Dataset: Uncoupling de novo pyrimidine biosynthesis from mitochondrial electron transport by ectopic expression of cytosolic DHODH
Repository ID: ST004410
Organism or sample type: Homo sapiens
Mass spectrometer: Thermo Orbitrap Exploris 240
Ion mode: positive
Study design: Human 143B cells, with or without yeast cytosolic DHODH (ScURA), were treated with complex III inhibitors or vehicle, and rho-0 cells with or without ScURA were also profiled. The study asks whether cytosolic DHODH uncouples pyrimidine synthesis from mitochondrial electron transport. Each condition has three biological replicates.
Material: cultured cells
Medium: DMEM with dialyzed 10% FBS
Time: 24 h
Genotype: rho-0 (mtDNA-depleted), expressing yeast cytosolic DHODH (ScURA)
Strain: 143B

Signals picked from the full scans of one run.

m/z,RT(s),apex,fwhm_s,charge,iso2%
221.102,247,2.0e5,20,-,-
219.103,247,1.3e5,9,-,-
132.122,247,9.6e4,13,-,-
350.192,248,5.6e5,16,-,-
718.538,248,7.2e4,10,-,-
213.094,249,8.7e4,9,-,-
195.138,249,6.2e4,153,-,-
84.044,250,1.6e5,14,-,-
769.593,250,6.8e4,7,-,-
162.076,251,1.1e6,4,-,-
103.087,251,8.0e5,5,-,-
98.071,251,6.8e5,6,-,-
132.105,251,6.4e5,20,-,-
195.123,251,4.7e5,5,-,-
101.071,251,1.9e5,4,-,-
112.087,251,1.1e5,6,-,-
734.568,251,1.0e5,12,-,-
249.108,251,7.8e4,13,-,-
772.586,251,6.9e4,43,-,-
692.559,251,6.8e4,18,-,-
228.123,251,6.4e4,36,-,-
173.128,252,1.7e5,18,-,-
132.081,252,1.2e5,7,-,-
212.089,252,1.2e5,30,-,-
226.926,252,7.8e4,13,-,-
258.991,252,6.4e4,11,-,-
719.578,252,6.3e4,16,-,-
190.107,253,9.2e5,14,-,-
132.099,253,7.2e5,16,-,-
294.174,253,1.6e5,20,-,-
225.085,253,1.0e5,36,-,-
171.076,253,6.4e4,66,-,-
810.601,254,1.0e5,41,-,-
213.094,254,9.6e4,4,-,-
270.075,254,8.5e4,12,-,-
300.121,255,1.0e5,29,-,-
704.523,255,8.9e4,47,-,-
313.212,255,6.7e4,34,-,-
116.071,256,1.3e5,24,-,-
127.073,257,4.2e5,5,-,-
